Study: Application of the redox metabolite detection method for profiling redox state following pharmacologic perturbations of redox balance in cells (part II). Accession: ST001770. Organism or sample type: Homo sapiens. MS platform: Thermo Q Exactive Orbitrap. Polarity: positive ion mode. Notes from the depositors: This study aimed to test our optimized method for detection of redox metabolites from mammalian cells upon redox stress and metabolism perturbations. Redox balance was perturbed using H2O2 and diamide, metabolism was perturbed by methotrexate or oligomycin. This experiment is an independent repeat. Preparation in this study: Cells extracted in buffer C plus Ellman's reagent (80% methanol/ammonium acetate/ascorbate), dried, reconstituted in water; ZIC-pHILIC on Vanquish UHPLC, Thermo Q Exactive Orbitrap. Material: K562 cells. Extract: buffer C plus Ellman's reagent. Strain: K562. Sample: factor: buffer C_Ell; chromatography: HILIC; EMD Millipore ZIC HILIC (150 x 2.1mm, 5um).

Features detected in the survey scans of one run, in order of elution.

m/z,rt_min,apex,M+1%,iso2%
157.074,10.41,8.1e4,-,-
222.029,10.41,6.9e4,-,-
451.006,10.41,5.5e4,-,-
150.112,10.41,5.3e4,-,-
232.140,10.45,5.0e5,-,-
234.077,10.45,2.8e5,-,-
231.026,10.45,2.3e5,-,-
255.008,10.45,1.7e5,-,-
293.084,10.45,1.6e5,-,-
137.046,10.45,9.5e4,-,-
163.075,10.45,6.9e4,-,-
130.142,10.45,6.7e4,-,-
538.162,10.45,5.6e4,-,-
187.071,10.48,3.0e5,-,-
233.026,10.48,1.9e5,-,-
241.048,10.48,1.5e5,-,-
318.202,10.48,1.3e5,-,-
274.990,10.48,1.2e5,-,-
436.074,10.48,1.1e5,-,-
298.079,10.48,1.0e5,-,-
139.098,10.48,1.0e5,-,-
184.008,10.48,9.1e4,-,-
164.008,10.48,9.1e4,-,-
261.119,10.48,9.0e4,-,-
285.199,10.48,8.2e4,-,-
113.107,10.48,6.8e4,-,-
513.977,10.48,5.6e4,-,-
276.155,10.52,2.6e5,-,-
142.026,10.52,2.5e5,-,-
268.102,10.52,2.3e5,-,-
231.011,10.52,2.3e5,-,-
340.267,10.52,1.6e5,-,-
287.052,10.52,1.4e5,-,-
950.819,10.52,1.3e5,-,-
774.986,10.52,1.2e5,121,-
431.383,10.52,9.8e4,-,-
129.066,10.52,7.9e4,-,-
358.233,10.52,5.5e4,-,-
253.008,10.56,6.8e5,-,-
90.055,10.56,4.8e5,-,-
262.103,10.56,4.5e5,-,-
276.084,10.56,2.5e5,-,-
237.108,10.56,9.3e4,-,-
248.052,10.56,8.0e4,-,-
357.933,10.56,7.6e4,-,-
304.247,10.56,6.4e4,-,-
532.384,10.56,6.0e4,-,-
206.066,10.56,5.0e4,-,-
138.055,10.59,7.8e5,-,-
142.948,10.59,6.0e5,-,-
221.076,10.59,5.4e5,-,-
338.076,10.59,5.3e5,-,-
149.023,10.59,5.3e5,-,-
190.107,10.59,4.0e5,-,-
176.961,10.59,3.7e5,-,-
192.050,10.59,3.3e5,-,-
261.108,10.59,3.3e5,-,-
97.028,10.59,3.1e5,-,-
243.097,10.59,2.8e5,-,-
240.924,10.59,2.4e5,-,-
213.015,10.59,2.3e5,-,-
168.065,10.59,1.9e5,-,-
146.980,10.59,1.7e5,-,-
239.148,10.59,1.4e5,-,-
234.185,10.59,1.2e5,-,-
218.984,10.59,1.2e5,-,-
177.958,10.59,1.1e5,-,-
183.078,10.59,1.1e5,-,-
293.097,10.59,1.1e5,-,-
258.073,10.59,8.9e4,-,-
275.934,10.59,8.5e4,-,-
252.997,10.59,8.4e4,-,-
373.911,10.59,8.4e4,-,-
220.133,10.59,7.7e4,-,-
112.039,10.59,6.8e4,-,-
214.047,10.59,6.7e4,-,-
187.079,10.59,6.4e4,-,-
448.112,10.59,6.2e4,-,-
146.044,10.59,6.0e4,-,-
464.373,10.59,6.0e4,-,-
120.056,10.59,5.5e4,-,-
137.065,10.59,5.1e4,-,-
178.122,10.59,5.1e4,-,-
338.341,10.63,5.7e5,27,-
414.884,10.63,4.2e5,-,-
209.059,10.63,2.7e5,-,-
212.032,10.63,2.2e5,-,-
433.886,10.63,2.1e5,-,-
290.123,10.63,2.0e5,-,-
145.049,10.63,1.8e5,-,-
256.927,10.63,1.8e5,-,-
658.740,10.63,1.7e5,-,-
187.126,10.63,1.6e5,-,-
120.966,10.63,1.5e5,-,-
203.006,10.63,1.3e5,-,-
400.900,10.63,1.0e5,-,-
482.806,10.63,9.3e4,-,-
338.901,10.63,8.1e4,-,-
636.758,10.63,7.7e4,-,-
650.760,10.63,6.8e4,-,-
114.055,10.63,6.8e4,-,-
502.918,10.63,6.5e4,-,-
172.097,10.63,5.4e4,-,-
219.195,10.63,5.2e4,-,-
460.824,10.67,4.3e5,-,-
218.124,10.67,4.1e5,-,-
196.961,10.67,3.7e5,-,-
336.893,10.67,3.4e5,-,-
475.095,10.67,3.3e5,-,-
482.996,10.67,2.3e5,-,-
306.094,10.67,2.1e5,-,-
288.084,10.67,1.8e5,-,-
332.884,10.67,9.6e4,-,-
184.088,10.67,9.5e4,-,-
278.063,10.67,8.6e4,-,-
382.959,10.67,8.4e4,-,-
116.011,10.67,6.4e4,-,-
672.741,10.67,5.1e4,-,-
638.926,10.70,2.8e5,-,-
500.023,10.70,2.1e5,-,-
436.865,10.70,1.9e5,-,-
158.154,10.70,1.6e5,-,-
452.843,10.70,1.5e5,-,-
223.065,10.70,1.1e5,-,-
184.006,10.70,1.0e5,-,-
260.052,10.70,9.4e4,-,-
305.000,10.70,9.0e4,-,-
74.060,10.70,8.8e4,-,-
219.097,10.70,8.7e4,-,-
141.018,10.70,8.5e4,-,-
360.883,10.70,6.8e4,-,-
700.917,10.70,6.8e4,-,-
113.107,10.70,6.6e4,-,-
504.964,10.70,6.3e4,-,-
172.169,10.70,6.2e4,-,-
430.861,10.74,5.3e5,-,-
184.081,10.74,3.9e5,-,-
357.055,10.74,3.9e5,-,-
174.039,10.74,2.3e5,-,-
134.027,10.74,2.2e5,-,-
271.041,10.74,2.2e5,-,-
278.994,10.74,2.0e5,-,-
660.909,10.74,1.8e5,-,-
376.971,10.74,1.7e5,-,-
267.038,10.74,1.7e5,-,-
190.034,10.74,1.4e5,-,-
528.838,10.74,1.4e5,-,-
207.005,10.74,1.3e5,-,-
667.121,10.74,1.1e5,-,-
208.045,10.74,9.6e4,-,-
550.821,10.74,9.1e4,-,-
160.042,10.74,8.9e4,-,-
282.221,10.74,8.5e4,-,-
244.092,10.74,8.5e4,-,-
474.947,10.74,8.4e4,-,-
415.884,10.74,7.7e4,-,-
148.080,10.74,7.5e4,-,-
140.011,10.74,7.1e4,-,-
146.045,10.74,6.7e4,-,-
154.086,10.74,6.7e4,-,-
265.008,10.74,5.2e4,-,-
248.087,10.77,9.2e5,-,-
184.049,10.77,8.2e5,-,-
104.070,10.77,6.1e5,-,-
109.028,10.77,4.6e5,-,-
171.005,10.77,4.3e5,-,-
170.058,10.77,3.1e5,-,-
192.987,10.77,2.1e5,-,-
240.026,10.77,1.9e5,-,-
233.113,10.77,1.9e5,-,-
854.121,10.77,1.5e5,-,-
251.000,10.77,1.5e5,-,-
223.063,10.77,1.3e5,-,-
313.175,10.77,1.2e5,-,-
88.021,10.77,1.2e5,-,-
142.050,10.77,1.0e5,-,-
377.010,10.77,7.8e4,-,-
306.075,10.77,5.4e4,-,-
261.036,10.81,7.9e5,-,-
389.131,10.81,3.1e5,-,-
225.016,10.81,2.8e5,-,-
277.055,10.81,2.4e5,-,-
127.039,10.81,2.4e5,-,-
133.061,10.81,2.4e5,-,-
730.069,10.81,2.3e5,-,-
210.061,10.81,2.2e5,-,-
226.128,10.81,2.1e5,-,-
747.907,10.81,2.0e5,-,-
214.099,10.81,2.0e5,-,-
194.117,10.81,1.9e5,-,-
368.063,10.81,1.8e5,-,-
163.060,10.81,1.7e5,-,-
81.033,10.81,1.6e5,-,-
180.086,10.81,1.4e5,-,-
212.105,10.81,1.3e5,-,-
233.026,10.81,1.1e5,-,-
215.094,10.81,1.0e5,-,-
156.042,10.81,9.9e4,-,-
610.183,10.81,9.9e4,-,-
106.050,10.81,9.7e4,-,-
334.089,10.81,9.1e4,-,-
79.021,10.81,8.6e4,-,-
298.992,10.81,7.9e4,-,-
260.196,10.81,7.6e4,-,-
100.076,10.81,7.5e4,-,-
182.081,10.81,7.3e4,-,-
360.139,10.85,9.7e5,16,-
529.985,10.85,8.9e5,-,-
447.067,10.85,6.9e5,-,-
120.065,10.85,4.8e5,-,-
184.065,10.85,3.9e5,-,-
324.058,10.85,3.7e5,-,-
313.029,10.85,2.8e5,-,-
247.047,10.85,2.8e5,-,-
219.005,10.85,2.5e5,-,-
237.015,10.85,1.9e5,-,-
346.124,10.85,1.8e5,-,-
295.149,10.85,1.3e5,-,-
213.094,10.85,1.2e5,-,-
150.055,10.85,1.2e5,-,-
768.029,10.85,1.1e5,-,-
304.161,10.85,8.9e4,-,-
419.105,10.85,8.9e4,-,-
294.081,10.85,8.7e4,-,-
112.050,10.85,8.5e4,-,-
231.061,10.85,8.1e4,-,-
374.155,10.85,8.1e4,-,-
337.030,10.85,7.8e4,-,-
189.179,10.85,6.5e4,-,-
397.164,10.88,9.9e5,19,-
725.925,10.88,8.9e5,25,21
710.034,10.88,6.7e5,36,18
104.070,10.88,6.0e5,-,-
230.042,10.88,4.1e5,-,-
741.903,10.88,3.7e5,-,-
322.112,10.88,1.9e5,-,-
260.044,10.88,1.9e5,-,-
298.096,10.88,1.7e5,-,-
276.155,10.88,1.3e5,-,-
86.060,10.88,1.2e5,-,-
260.087,10.88,1.1e5,-,-
137.059,10.88,1.1e5,-,-
761.586,10.88,1.1e5,-,-
547.093,10.88,1.1e5,-,-
187.071,10.88,1.1e5,-,-
203.006,10.88,8.2e4,-,-
250.092,10.88,7.2e4,-,-
627.948,10.92,9.0e5,25,18
205.082,10.92,6.0e5,-,-
508.041,10.92,3.0e5,-,-
336.104,10.92,1.9e5,-,-
191.164,10.92,1.4e5,-,-
332.073,10.92,1.1e5,-,-
139.050,10.92,1.1e5,-,-
119.035,10.92,8.2e4,-,-
113.107,10.92,7.5e4,-,-
136.931,10.92,7.2e4,-,-
114.055,10.92,6.1e4,-,-
126.999,10.92,5.7e4,-,-
816.035,10.95,3.9e5,-,-
545.949,10.95,3.8e5,15,-
546.999,10.95,3.2e5,21,-
643.925,10.95,2.1e5,-,-
251.042,10.95,1.8e5,-,-
553.060,10.95,1.5e5,-,-
391.283,10.95,1.1e5,-,-
832.004,10.95,1.1e5,-,-
567.969,10.95,9.5e4,-,-
595.101,10.95,8.6e4,-,-
474.182,10.95,7.8e4,-,-
220.118,10.95,7.5e4,-,-
188.175,10.99,6.4e5,-,-
573.120,10.99,5.3e5,-,-
269.053,10.99,3.9e5,-,-
226.180,10.99,1.7e5,-,-
586.975,10.99,1.6e5,-,-
153.066,10.99,1.5e5,-,-
199.169,10.99,1.4e5,-,-
914.006,10.99,8.7e4,-,-
171.076,10.99,8.6e4,-,-
203.183,10.99,8.6e4,-,-
786.598,10.99,7.3e4,-,-
148.080,10.99,6.8e4,-,-
129.066,10.99,6.5e4,-,-
139.018,10.99,6.2e4,-,-
155.106,10.99,6.0e4,-,-
265.179,10.99,5.9e4,-,-
309.045,11.03,7.4e5,11,-
359.084,11.03,3.1e5,-,-
344.084,11.03,2.9e5,-,-
950.931,11.03,1.9e5,-,-
419.036,11.03,8.6e4,-,-
160.042,11.03,6.6e4,-,-
176.037,11.06,5.4e5,-,-
853.116,11.06,4.4e5,-,-
912.003,11.06,3.3e5,22,-
298.114,11.06,2.4e5,-,-
268.103,11.06,2.2e5,-,-
691.065,11.06,2.1e5,-,-
286.079,11.06,1.9e5,-,-
875.098,11.06,1.3e5,-,-
464.373,11.06,8.2e4,-,-
266.088,11.06,8.1e4,-,-
198.128,11.06,6.6e4,-,-
441.110,11.06,6.2e4,-,-
184.141,11.06,6.2e4,-,-
384.402,11.06,5.6e4,-,-
247.093,11.06,5.6e4,-,-
567.061,11.10,3.8e5,-,-
97.028,11.10,3.3e5,-,-
809.011,11.10,2.9e5,-,-
426.991,11.10,2.4e5,-,-
274.014,11.10,1.9e5,-,-
319.113,11.10,1.3e5,-,-
502.986,11.10,1.3e5,-,-
292.982,11.10,1.0e5,-,-
274.971,11.10,1.0e5,-,-
307.032,11.10,8.8e4,-,-
158.027,11.10,5.9e4,-,-
237.108,11.10,5.5e4,-,-
409.183,11.10,5.5e4,-,-
310.310,11.10,5.1e4,-,-
589.044,11.13,8.7e5,15,5
226.055,11.13,3.3e5,-,-
231.011,11.13,2.4e5,-,-
195.977,11.13,1.9e5,-,-
178.950,11.13,1.8e5,-,-
244.190,11.13,1.1e5,-,-
356.084,11.13,1.0e5,-,-
612.119,11.13,7.2e4,-,-
319.161,11.13,7.1e4,-,-
191.066,11.17,6.9e5,11,-
372.544,11.17,4.4e5,26,-
383.399,11.17,1.9e5,-,-
611.025,11.17,1.7e5,-,-
254.086,11.17,1.3e5,-,-
130.086,11.17,8.5e4,-,-
120.044,11.17,7.8e4,-,-
383.217,11.17,6.6e4,-,-
253.102,11.17,6.5e4,-,-
366.115,11.17,6.5e4,-,-
258.073,11.17,6.2e4,-,-
303.047,11.21,9.2e5,11,-
744.082,11.21,8.6e5,23,-
138.055,11.21,4.0e5,-,-
282.096,11.21,3.3e5,-,-
538.083,11.21,2.5e5,-,-
364.065,11.21,1.2e5,-,-
321.058,11.21,8.6e4,-,-
264.086,11.21,7.9e4,-,-
451.095,11.21,5.6e4,-,-
532.384,11.21,5.1e4,-,-
123.055,11.24,6.2e5,6,-
233.124,11.24,2.5e5,-,-
343.039,11.24,2.2e5,-,-
172.060,11.24,1.2e5,-,-
334.123,11.24,9.0e4,-,-
545.095,11.24,8.2e4,-,-
278.202,11.24,5.8e4,-,-
145.049,11.24,5.8e4,-,-
290.268,11.24,5.5e4,-,-
399.250,11.24,5.2e4,-,-
333.057,11.28,2.2e5,-,-
402.977,11.28,1.4e5,-,-
790.011,11.28,1.3e5,-,-
665.038,11.28,1.0e5,-,-
610.183,11.28,7.4e4,-,-
934.087,11.28,6.8e4,-,-
562.089,11.28,6.2e4,-,-
238.180,11.28,5.4e4,-,-
300.201,11.28,5.2e4,-,-
74.060,11.28,5.2e4,-,-
225.015,11.31,1.0e6,7,-
127.039,11.31,8.5e5,-,-
261.036,11.31,7.7e5,-,-
177.050,11.31,5.9e5,-,-
631.169,11.31,5.4e5,27,-
207.005,11.31,5.2e5,-,-
278.063,11.31,4.3e5,-,-
408.160,11.31,4.0e5,-,-
287.087,11.31,3.2e5,-,-
134.045,11.31,2.7e5,-,-
378.186,11.31,2.1e5,-,-
362.119,11.31,2.1e5,-,-
199.032,11.31,2.0e5,-,-
306.094,11.31,2.0e5,-,-
587.109,11.31,1.9e5,-,-
521.066,11.31,1.8e5,-,-
158.045,11.31,1.5e5,-,-
543.048,11.31,1.4e5,-,-
768.031,11.31,1.1e5,-,-
269.076,11.31,1.1e5,-,-
366.069,11.31,1.1e5,-,-
471.058,11.31,9.1e4,-,-
448.363,11.31,9.0e4,-,-
475.203,11.31,8.8e4,-,-
159.040,11.31,8.6e4,-,-
483.014,11.31,8.4e4,-,-
88.039,11.31,8.3e4,-,-
431.383,11.31,8.0e4,-,-
